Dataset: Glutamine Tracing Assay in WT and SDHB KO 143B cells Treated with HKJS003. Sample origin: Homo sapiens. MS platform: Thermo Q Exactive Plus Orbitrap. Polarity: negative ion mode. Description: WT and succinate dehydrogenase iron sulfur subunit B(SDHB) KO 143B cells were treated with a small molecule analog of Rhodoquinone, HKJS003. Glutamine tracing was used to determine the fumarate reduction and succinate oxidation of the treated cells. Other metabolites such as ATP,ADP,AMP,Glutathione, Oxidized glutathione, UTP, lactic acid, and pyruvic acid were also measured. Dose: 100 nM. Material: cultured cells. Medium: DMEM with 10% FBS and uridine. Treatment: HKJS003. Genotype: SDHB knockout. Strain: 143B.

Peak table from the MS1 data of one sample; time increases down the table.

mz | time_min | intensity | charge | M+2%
213.149 | 9.41 | 5.9e4 | - | -
235.953 | 9.41 | 5.4e4 | - | -
239.092 | 9.41 | 5.4e4 | - | -
91.930 | 9.41 | 5.2e4 | - | -
261.028 | 9.41 | 5.2e4 | - | -
125.023 | 9.41 | 4.6e4 | - | -
174.054 | 9.41 | 4.5e4 | - | -
297.107 | 9.41 | 2.7e5 | - | -
319.089 | 9.41 | 6.8e4 | 1 | -
324.106 | 9.41 | 4.7e4 | - | -
154.946 | 9.43 | 1.4e5 | - | -
260.089 | 9.43 | 1.2e5 | - | -
162.959 | 9.43 | 9.5e4 | - | -
238.095 | 9.43 | 6.5e4 | - | -
333.075 | 9.43 | 6.5e4 | - | -
279.139 | 9.43 | 5.5e4 | - | -
147.042 | 9.43 | 5.4e4 | - | -
328.059 | 9.43 | 5.4e4 | - | -
237.871 | 9.43 | 5.4e4 | - | -
334.072 | 9.43 | 4.6e4 | - | -
238.870 | 9.43 | 4.5e4 | - | -
232.925 | 9.43 | 4.4e4 | - | -
117.928 | 9.46 | 1.5e5 | - | -
115.014 | 9.46 | 1.2e5 | - | -
97.003 | 9.46 | 7.2e4 | - | -
240.871 | 9.46 | 6.7e4 | - | -
202.119 | 9.46 | 6.7e4 | - | -
134.894 | 9.46 | 6.4e4 | - | -
234.872 | 9.46 | 4.5e4 | - | -
219.062 | 9.48 | 2.6e5 | - | -
195.905 | 9.48 | 1.8e5 | - | -
272.884 | 9.48 | 1.7e5 | - | -
236.988 | 9.48 | 1.0e5 | - | -
118.004 | 9.48 | 7.8e4 | - | -
158.943 | 9.48 | 7.5e4 | - | -
241.002 | 9.48 | 7.3e4 | - | -
114.933 | 9.48 | 6.9e4 | - | -
188.093 | 9.48 | 6.9e4 | - | -
193.035 | 9.48 | 6.5e4 | - | -
144.019 | 9.48 | 6.1e4 | - | -
192.911 | 9.48 | 5.5e4 | - | -
222.072 | 9.48 | 5.1e4 | - | -
239.998 | 9.48 | 4.5e4 | - | -
314.966 | 9.48 | 4.4e4 | - | -
117.020 | 9.50 | 1.7e5 | - | -
252.924 | 9.50 | 1.1e5 | - | -
234.914 | 9.50 | 1.0e5 | - | -
172.051 | 9.50 | 9.3e4 | - | -
185.046 | 9.50 | 8.9e4 | - | -
115.029 | 9.50 | 8.0e4 | - | -
373.102 | 9.50 | 7.7e4 | - | -
190.062 | 9.50 | 7.4e4 | - | -
103.002 | 9.50 | 7.3e4 | - | -
147.055 | 9.50 | 6.4e4 | - | -
189.041 | 9.50 | 6.2e4 | - | -
323.042 | 9.50 | 5.7e4 | - | -
113.060 | 9.50 | 5.3e4 | - | -
238.910 | 9.50 | 4.9e4 | - | -
119.043 | 9.50 | 4.4e4 | - | -
378.119 | 9.50 | 4.4e4 | - | -
239.068 | 9.50 | 4.4e4 | - | -
274.873 | 9.51 | 1.5e5 | - | -
328.937 | 9.51 | 1.4e5 | - | -
541.188 | 9.51 | 6.1e4 | - | -
358.948 | 9.51 | 5.2e4 | - | -
555.204 | 9.51 | 4.9e4 | - | -
94.003 | 9.53 | 2.4e5 | - | -
314.880 | 9.53 | 1.4e5 | - | -
170.996 | 9.53 | 1.0e5 | - | -
356.862 | 9.53 | 9.5e4 | - | -
158.054 | 9.53 | 6.4e4 | - | -
94.040 | 9.53 | 6.0e4 | - | -
136.014 | 9.53 | 5.1e4 | - | -
256.910 | 9.53 | 4.4e4 | - | -
434.864 | 9.53 | 1.0e5 | - | -
454.839 | 9.53 | 9.6e4 | - | -
326.989 | 9.55 | 3.0e5 | 1 | -
177.041 | 9.55 | 1.1e5 | - | -
133.007 | 9.55 | 8.4e4 | - | -
475.990 | 9.55 | 6.2e4 | - | -
110.975 | 9.55 | 6.0e4 | - | -
232.902 | 9.55 | 5.5e4 | - | -
259.095 | 9.55 | 5.3e4 | - | -
534.805 | 9.58 | 1.4e5 | - | -
532.843 | 9.58 | 7.0e4 | - | -
187.097 | 9.58 | 6.2e4 | - | -
287.995 | 9.58 | 5.5e4 | - | -
130.050 | 9.58 | 5.2e4 | - | -
260.026 | 9.58 | 1.4e5 | - | -
432.857 | 9.58 | 5.4e4 | - | -
137.033 | 9.60 | 1.8e5 | - | -
96.962 | 9.60 | 1.5e5 | - | -
238.977 | 9.60 | 1.5e5 | - | -
96.964 | 9.60 | 9.7e4 | - | -
231.088 | 9.60 | 7.0e4 | - | -
474.813 | 9.60 | 7.0e4 | - | -
271.095 | 9.60 | 6.1e4 | - | -
226.109 | 9.60 | 6.0e4 | - | -
608.838 | 9.60 | 5.3e4 | - | -
113.060 | 9.60 | 5.0e4 | - | -
